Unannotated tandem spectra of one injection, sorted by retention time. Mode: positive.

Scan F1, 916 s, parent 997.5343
810.595/100,997.527/81,929.587/18,862.612/15,861.605/15,
804.547/14,917.604/14,808.625/13,846.614/9,86.095/8,
751.525/8,811.600/7,879.586/7,878.450/6,811.359/6,
457.901/6,725.561/6,930.593/6,844.618/6,807.641/6,
962.550/5,908.542/5

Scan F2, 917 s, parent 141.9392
56.942/100,96.937/52,67.935/43,51.940/25,52.948/13,
83.931/11,85.944/10,100.932/9,109.960/8,68.943/6,
69.069/6,59.929/5,97.967/5,59.917/5,100.954/4

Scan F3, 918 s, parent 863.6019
795.616/100,184.072/54,810.596/43,811.596/35,620.297/33,
146.981/31,714.940/28,545.292/25,840.094/25,713.931/24,
226.950/23,796.607/20,603.529/17,641.488/16,619.291/15,
714.432/15,578.844/14,696.975/13,715.956/13,559.315/12,
699.833/11,658.560/11

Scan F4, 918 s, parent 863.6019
795.606/100,620.293/45,714.934/38,184.074/37,841.102/28,
811.597/27,605.550/27,715.448/26,619.296/23,723.009/22,
810.633/22,810.591/20,829.071/18,796.605/17,810.462/17,
840.098/16,185.074/16,841.595/15,794.619/15,808.648/14,
834.587/14,632.359/13

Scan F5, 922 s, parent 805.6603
184.072/100,805.670/22,146.981/12,204.185/6,185.073/5,
747.487/5,386.049/3

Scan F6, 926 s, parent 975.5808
929.576/100,975.576/41,833.663/10,324.995/8,930.579/8,
834.658/7,795.615/7,256.985/6,907.544/6,652.878/6,
638.894/6,272.982/5,900.564/5,967.534/5,849.530/5,
635.919/5,807.629/5,880.813/4,789.562/4,850.401/4,
791.398/4,592.490/4

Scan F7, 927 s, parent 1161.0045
592.499/100,591.496/100,593.492/20,1141.681/14,1037.037/12,
874.559/11,810.597/9,834.650/8,430.914/8,1093.745/7,
956.627/4,811.600/4,925.669/4,1138.135/4,835.643/4,
591.379/4,830.567/3,593.319/3,617.275/3,1114.502/3,
914.715/3

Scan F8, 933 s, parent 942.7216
942.719/100,806.575/14,47.068/12,807.623/11,879.730/10,
620.291/9,907.777/9,727.592/8,633.495/8,399.876/8,
91.052/7,836.613/7,874.627/6,621.274/6,896.547/5,
497.167/5,795.629/5,204.963/5,919.610/5,878.610/5,
911.459/4,322.015/4

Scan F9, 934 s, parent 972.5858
836.609/100,837.617/22,904.605/18,777.536/10,630.610/6,
733.652/5,488.864/5,926.555/4,718.846/4,926.500/4,
952.556/4,653.624/4,158.962/4,949.547/4,906.104/3,
918.773/3,870.615/3,944.180/3,834.647/3,615.495/3

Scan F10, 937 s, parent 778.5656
778.566/100,541.842/12,481.288/9,310.870/9,370.331/8,
655.174/8,465.996/7,649.424/7,146.981/6,90.976/6,
109.100/5,184.137/5,735.532/5,578.511/4,719.465/4,
226.952/4,451.912/3,655.440/3,400.399/3,658.208/3,
551.281/2,732.461/2

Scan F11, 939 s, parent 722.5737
722.576/100,406.219/24,690.452/24,426.198/9,250.251/6,
226.953/5,392.191/5,690.083/5,380.197/4,644.435/4,
407.214/4,332.170/4,625.902/4,314.276/4,234.068/4,
690.364/3,594.445/3,616.598/3,371.364/3,691.446/3,
184.067/3,330.844/3

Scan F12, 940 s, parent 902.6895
834.643/100,834.599/93,74.097/43,288.737/26,880.562/26,
856.589/24,835.591/22,611.461/22,867.708/20,233.052/20,
615.499/19,203.178/17,627.549/15,629.474/15,835.663/14,
835.553/14,324.997/13,633.189/13,805.600/12,651.586/12,
788.602/12,604.546/12

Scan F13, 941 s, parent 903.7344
903.734/100,836.610/90,627.530/15,835.656/9,836.099/7,
835.596/7,857.573/5,86.094/4,576.503/4,868.710/4,
71.085/4,871.365/3,861.791/3,306.901/3,835.403/3,
124.078/3

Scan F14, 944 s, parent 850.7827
46.066/100,782.566/37,184.073/11,783.567/10,185.074/5,
723.498/4,782.834/4,744.844/4,233.060/4,111.113/3,
577.495/3

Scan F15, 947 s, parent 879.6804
811.596/100,812.597/28,597.484/19,135.116/17,752.532/13,
603.526/11,146.981/10,811.676/9,86.096/9,74.095/8,
821.652/7,810.586/6,811.449/6,719.468/6,580.528/5,
811.483/5,507.360/4,846.019/4,820.003/4,675.768/4,
711.569/4,599.502/4

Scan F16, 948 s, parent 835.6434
776.590/100,184.075/65,777.538/60,86.095/23,146.981/18,
653.538/15,822.656/15,652.597/13,767.560/13,821.643/11,
549.478/10,223.089/10,226.949/10,696.484/10,683.494/9,
826.779/9,775.586/8,651.718/8,102.057/8,652.541/8,
109.103/7,768.971/7

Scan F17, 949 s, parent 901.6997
833.645/100,833.583/69,834.594/51,834.646/33,855.586/20,
46.065/18,83.087/18,325.001/14,615.732/14,345.272/14,
650.585/12,226.946/12,603.532/11,651.507/11,856.552/11,
605.289/11,410.294/11,856.068/10,408.238/10,718.587/10,
824.652/9,774.583/9

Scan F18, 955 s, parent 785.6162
184.073/100,185.075/4,146.980/4,777.005/4,474.202/4,
444.191/3,46.066/3,475.207/3

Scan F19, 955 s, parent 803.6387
803.638/100,184.074/53,46.065/12,603.469/10,81.072/7,
599.491/6,185.077/5,689.470/5,613.539/5,787.874/4,
758.591/3,489.395/3,203.181/3,504.495/2,390.139/2,
499.447/2,363.932/2,186.076/2,692.820/2,491.411/2,
624.493/2,520.316/2

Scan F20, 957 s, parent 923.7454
237.108/100,855.397/99,47.070/86,289.247/75,46.065/54,
508.397/54,821.654/53,111.121/49,856.443/47,282.113/46,
788.536/44,878.413/44,715.374/43,388.277/42,601.521/40,
604.536/40,788.427/36,593.428/35,602.523/34,640.500/34,
754.564/34,587.408/34

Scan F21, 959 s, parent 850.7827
46.065/100,184.072/30,782.555/24,850.773/14,783.562/10,
226.949/6,185.073/5,578.864/5,553.496/5,643.532/5,
597.497/5,305.140/5,486.857/4,790.539/4,579.526/4,
98.983/4,667.585/4,754.353/4,86.092/3,551.497/3,
180.176/3

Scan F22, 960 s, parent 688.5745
389.306/100,339.288/97,653.546/89,315.268/82,390.305/48,
265.254/48,479.886/38,340.279/33,149.092/32,297.259/32,
671.559/30,59.049/28,217.192/26,672.559/26,287.238/26,
187.147/25,333.276/25,163.147/25,219.210/22,165.161/21,
369.348/21,184.068/20

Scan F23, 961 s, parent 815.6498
184.073/100,185.076/32,186.075/15,220.011/5,809.652/3,
810.586/3

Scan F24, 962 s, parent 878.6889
810.649/100,751.578/12,811.651/11,809.652/5,811.603/3

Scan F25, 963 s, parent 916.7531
848.648/100,881.744/92,46.066/43,324.993/40,226.950/38,
179.142/38,326.001/37,853.722/32,619.293/29,871.595/27,
870.582/26,841.264/21,823.649/20,886.703/19,615.494/18,
702.597/17,249.247/16,862.619/15,431.914/14,794.601/14,
849.677/14,601.523/14

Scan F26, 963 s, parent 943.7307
943.734/100,46.065/34,511.008/9,808.579/6,45.046/6,
807.626/5,499.228/5,324.997/5,97.102/5,847.640/4,
880.735/4,226.950/4,881.737/4,223.025/4,899.561/4,
875.629/4,809.631/4,875.702/4,693.826/3,604.528/3,
599.513/3,921.081/3

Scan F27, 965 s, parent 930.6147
884.592/100,862.631/20,286.986/12,885.594/8,560.251/7,
589.487/6,557.413/6,883.589/5,598.487/5,863.624/5,
810.652/5,898.388/4,632.170/4,809.663/4,504.346/4,
135.000/4,219.173/4,803.557/4,226.949/3,613.487/3,
908.527/3,313.218/3

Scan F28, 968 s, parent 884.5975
884.597/100,810.653/13,600.357/11,809.655/10,838.583/7,
283.015/5,646.366/5,543.723/4,560.245/4,266.995/4,
836.668/4,825.560/3,811.656/3,867.717/3,756.458/3,
515.257/3,798.139/3,750.580/3,821.653/2,862.608/2,
184.066/2,875.611/2

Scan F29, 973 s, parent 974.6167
835.676/100,928.584/79,836.670/64,974.625/59,935.063/40,
929.598/34,889.079/33,929.392/32,873.619/32,931.570/28,
810.650/25,562.004/24,847.535/24,657.352/21,930.551/21,
155.089/20,655.331/20,929.290/19,971.574/17,849.507/17,
932.553/17,809.664/16

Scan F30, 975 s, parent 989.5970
835.664/100,989.588/79,944.537/33,836.672/24,853.651/23,
325.000/22,972.603/21,207.054/15,652.585/15,835.171/14,
839.049/13,430.913/13,226.947/10,922.669/9,980.586/9,
281.008/8,957.162/8,737.529/8,648.141/8,653.603/7,
390.364/7,522.825/7

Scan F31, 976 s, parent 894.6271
836.670/100,848.577/45,538.261/35,733.451/34,750.567/31,
139.106/26,624.367/25,849.633/25,104.106/24,835.658/24,
599.477/23,809.646/22,577.522/22,638.464/21,748.136/20,
871.626/20,464.349/18,317.205/17,616.505/16,876.685/15,
872.562/15,595.462/14

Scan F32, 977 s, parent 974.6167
838.679/100,835.676/92,928.603/86,916.613/51,837.656/44,
836.665/38,346.980/35,850.176/30,838.612/29,896.638/25,
714.038/25,896.521/24,809.637/23,540.887/21,88.102/19,
842.603/19,778.571/18,941.097/18,495.792/17,810.512/17,
907.504/16,586.460/15

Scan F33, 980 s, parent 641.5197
228.036/100,574.739/92,430.960/79,361.268/78,438.319/69,
294.137/69,453.328/66,64.975/57,550.390/55,507.685/49,
46.064/44,355.056/42,377.904/40,337.269/36,225.128/25,
382.211/24,385.279/23,577.809/13,550.439/7,595.701/6,
228.094/5

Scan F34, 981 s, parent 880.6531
812.625/100,603.535/68,813.598/33,823.348/24,753.576/19,
627.452/17,706.864/16,846.639/16,846.364/15,597.475/15,
835.660/15,600.502/14,756.529/12,836.656/12,538.345/11,
858.125/11,472.891/11,158.961/10,642.344/9,605.306/9,
608.855/9,863.711/9

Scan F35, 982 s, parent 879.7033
811.654/100,812.610/39,226.951/24,811.590/24,603.518/20,
847.120/13,809.651/9,431.494/9,820.592/8,627.596/8,
530.442/8,628.526/7,727.898/7,835.654/7,149.128/7,
819.285/7,692.522/7,603.329/6,809.830/6,804.434/6,
813.456/6,812.843/6

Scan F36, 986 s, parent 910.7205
910.712/100,283.016/21,81.068/8,836.654/7,650.521/6,
664.581/6,284.020/6,60.081/6,877.622/4,668.521/4,
599.495/4,823.636/3,842.646/3,651.280/3,650.100/3,
893.718/3,680.771/3,842.787/3,895.782/3,623.849/3,
843.523/3,873.624/3

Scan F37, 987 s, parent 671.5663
671.557/100,369.348/22,365.324/7,191.177/6,151.150/5,
149.135/5,589.454/4,282.196/4,233.153/4,466.881/3,
243.209/3,545.418/3,643.545/3,64.978/3,423.929/3,
303.223/3,347.786/2,595.862/2,329.088/2,193.196/2,
369.770/2,375.977/2

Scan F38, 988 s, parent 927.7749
46.065/100,47.072/10,882.585/8,90.978/6,846.817/6,
872.638/6,905.116/5,520.379/4,629.463/4,671.476/4,
836.667/4,672.379/4,75.101/4,893.734/4,880.466/4,
349.226/4,881.584/3

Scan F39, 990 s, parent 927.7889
46.065/100,835.670/11,47.061/7,878.852/7,836.666/7,
457.332/7,615.509/7,226.954/6,756.543/5,104.105/5,
859.606/4,870.615/4,322.996/4,840.602/3,575.483/3,
275.197/3,576.496/3,651.536/3,195.056/3,798.931/3,
622.469/3,414.007/3

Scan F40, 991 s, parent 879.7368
879.726/100,811.656/19,603.530/11,835.663/9,811.598/8,
86.097/7,139.112/7,621.481/6,861.672/5,540.881/5,
812.603/5,820.588/4,597.489/4,848.854/4,197.080/4,
857.134/3,748.424/3,60.076/3,813.609/3,864.125/3,
759.254/3,549.484/3

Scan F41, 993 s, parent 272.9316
164.872/100,180.905/19,184.861/10,210.914/10,196.934/9,
166.925/8,192.898/5,148.879/5,165.870/5,113.941/4,
97.946/4,134.899/4,167.879/4,122.062/3,178.888/3,
166.885/3

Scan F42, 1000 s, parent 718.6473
46.066/100,430.164/11,161.126/10,241.181/8,597.648/8,
393.311/8,622.290/8,310.886/7,184.074/6,469.370/6,
659.352/6,683.707/6,349.281/6,657.542/4,405.864/4,
582.809/3

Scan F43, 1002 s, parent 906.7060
838.635/100,838.683/84,595.461/26,629.539/25,217.921/25,
46.065/21,871.684/20,849.679/18,837.673/16,498.902/16,
835.686/16,430.900/14,703.911/14,622.474/13,628.534/13,
243.206/13,839.565/13,634.867/13,226.951/13,613.480/12,
362.930/12,644.499/12

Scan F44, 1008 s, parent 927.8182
46.065/100,927.814/16,839.629/3

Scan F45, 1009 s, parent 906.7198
838.683/100,839.680/20,116.071/8,837.659/7,839.115/6,
849.679/6,99.080/5,184.069/4,839.630/4,655.599/4,
779.595/4,823.666/4,624.482/4,629.543/4,46.065/4,
843.129/4,840.068/4,896.599/3,891.633/3,884.592/3

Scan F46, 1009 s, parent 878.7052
878.697/100,184.073/33,810.590/20,811.659/14,810.661/11,
185.076/9,86.096/8,226.950/6,285.217/5,796.605/5,
189.013/5,768.591/5,93.069/4,845.180/4,661.057/4,
810.548/4,794.566/4,313.273/3,186.076/3,814.635/3,
876.563/3,491.372/3

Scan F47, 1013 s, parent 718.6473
46.065/100,369.338/21,185.071/11,349.199/8,226.950/8,
610.716/7,283.044/6,337.263/6,614.451/5,654.171/5,
687.399/5,239.143/4,320.788/4,494.414/4,514.904/3

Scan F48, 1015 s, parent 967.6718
899.668/100,921.574/9,922.601/9,47.068/8,825.672/8,
904.744/8,69.068/7,900.675/7,840.601/7,303.983/7,
325.005/6,74.096/6,876.923/5,923.016/5,867.931/5,
685.341/4,922.004/4,684.370/4,892.655/4,839.568/4,
380.916/4,621.376/3

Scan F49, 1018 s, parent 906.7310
906.743/100,838.682/35,838.627/18,226.942/13,579.521/9,
488.139/9,837.674/8,284.047/7,862.682/7,702.854/6,
615.496/6,101.112/6,791.628/5,628.845/5,626.490/5,
629.533/5,836.634/5,650.868/5,636.393/5,430.918/4,
566.829/4,624.510/4

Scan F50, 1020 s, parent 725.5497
725.549/100,580.344/21,221.039/21,362.273/15,576.992/15,
322.167/13,357.198/13,667.489/12,686.706/12,611.536/11,
492.874/11,415.080/11,638.184/11,674.779/10,453.912/9,
314.079/8,704.953/8,467.857/7,666.465/6,693.891/6,
542.496/6,399.119/5

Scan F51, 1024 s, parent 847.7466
46.065/100,780.544/41,550.497/24,844.195/16,847.745/16,
549.495/12,262.222/10,576.504/7,548.329/7,552.499/6,
47.064/6,788.542/6,780.959/5,574.486/5,570.891/5,
521.442/5,783.940/4,488.871/4,255.176/4,512.930/4,
132.087/4,104.106/4

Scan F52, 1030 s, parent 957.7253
849.187/100,46.064/99,258.142/96,181.119/95,667.507/91,
868.474/67,706.862/64,889.650/63,652.050/58,941.080/46,
911.604/45,782.190/43,912.738/33,910.429/32,283.197/30,
409.324/28,158.969/27,335.224/27,613.422/27,911.420/23,
922.677/23,259.987/22

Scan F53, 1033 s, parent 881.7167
604.535/100,137.130/61,756.625/55,176.150/55,847.667/46,
677.813/46,579.428/34,640.479/33,743.659/27,153.125/27,
158.966/27,275.205/26,565.761/25,864.447/21,605.536/20,
197.079/18,832.675/17,603.954/17,564.497/16,546.465/11,
90.973/10,836.106/10

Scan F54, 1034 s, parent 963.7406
963.737/100,901.814/41,899.505/40,327.251/39,823.660/30,
614.772/29,886.738/27,226.945/27,628.534/26,599.501/25,
928.733/25,256.058/22,540.945/21,111.092/16,576.503/15,
561.451/13,624.879/13,918.575/13,478.835/13,810.649/13,
294.936/13,869.619/12

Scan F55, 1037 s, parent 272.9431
164.872/100,210.914/22,196.935/14,180.904/14,165.876/10,
67.935/10,180.869/9,136.881/8,150.893/8,51.940/8,
120.882/8,166.878/7,134.898/7,135.870/6,196.894/6,
194.883/6,166.923/6,182.881/6,227.917/6,68.941/5,
111.961/5,135.004/4

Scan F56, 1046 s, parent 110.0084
68.983/100,67.042/13,68.943/8,79.942/4

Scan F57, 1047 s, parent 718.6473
46.066/100,226.953/32,47.069/31,462.328/27,659.396/19,
658.683/17,504.829/16,436.840/16,523.989/15,677.714/13,
583.855/10,369.341/10,485.815/10,676.471/9,441.290/9,
658.738/7,699.005/7,101.869/4,461.812/4,692.465/3

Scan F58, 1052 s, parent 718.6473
46.065/100,184.071/14,369.346/11,436.975/8,574.455/7,
675.445/6,684.922/6,650.728/6,158.961/4,414.868/4,
339.294/3

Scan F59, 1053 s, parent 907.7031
907.697/100,839.685/55,630.546/19,632.422/10,553.003/10,
605.546/9,362.931/7,430.923/6,46.065/6,829.152/6,
185.075/6,840.687/5,761.351/5,414.329/5,631.552/5,
242.192/4,862.586/4,838.683/4,780.602/3,636.852/3,
660.773/3,270.968/3

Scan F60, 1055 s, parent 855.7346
855.738/100,788.556/18,292.923/14,162.958/13,753.473/12,
185.132/12,823.695/12,838.667/12,243.206/10,821.561/9,
210.070/8,262.218/8,338.274/8,184.073/8,807.583/8,
720.735/8,519.440/7,556.867/7,742.609/7,101.094/7,
583.991/7,837.666/6

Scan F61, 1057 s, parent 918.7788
46.066/100,850.669/19,872.626/18,838.695/16,697.567/16,
855.735/16,852.454/16,837.665/14,677.009/13,262.219/12,
855.593/12,851.661/11,782.544/11,895.625/10,226.948/10,
545.424/10,873.647/10,239.238/9,884.772/9,599.506/9,
850.517/8,636.891/8

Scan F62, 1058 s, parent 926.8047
46.065/100,324.993/7,632.852/6,744.855/6,893.512/5,
226.955/5,851.628/5,133.100/5,849.665/5,104.108/5,
838.702/4,908.533/4,586.829/4,858.553/4,903.516/4,
529.979/3,854.142/3,339.287/3,622.485/3

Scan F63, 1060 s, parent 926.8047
46.065/100,926.800/18,226.945/9,261.229/8,769.580/7,
837.666/7,895.613/6,869.804/6,838.634/6,673.809/5,
227.944/5,74.096/5,600.497/4,840.688/4,908.525/4,
848.925/4,430.927/3,325.000/3,791.752/3,909.519/3

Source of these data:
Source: Homo sapiens
Acquired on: 6545 Q-TOF LC/MS
Dose: 5 uL injection
Method: reversed-phase LC
Project: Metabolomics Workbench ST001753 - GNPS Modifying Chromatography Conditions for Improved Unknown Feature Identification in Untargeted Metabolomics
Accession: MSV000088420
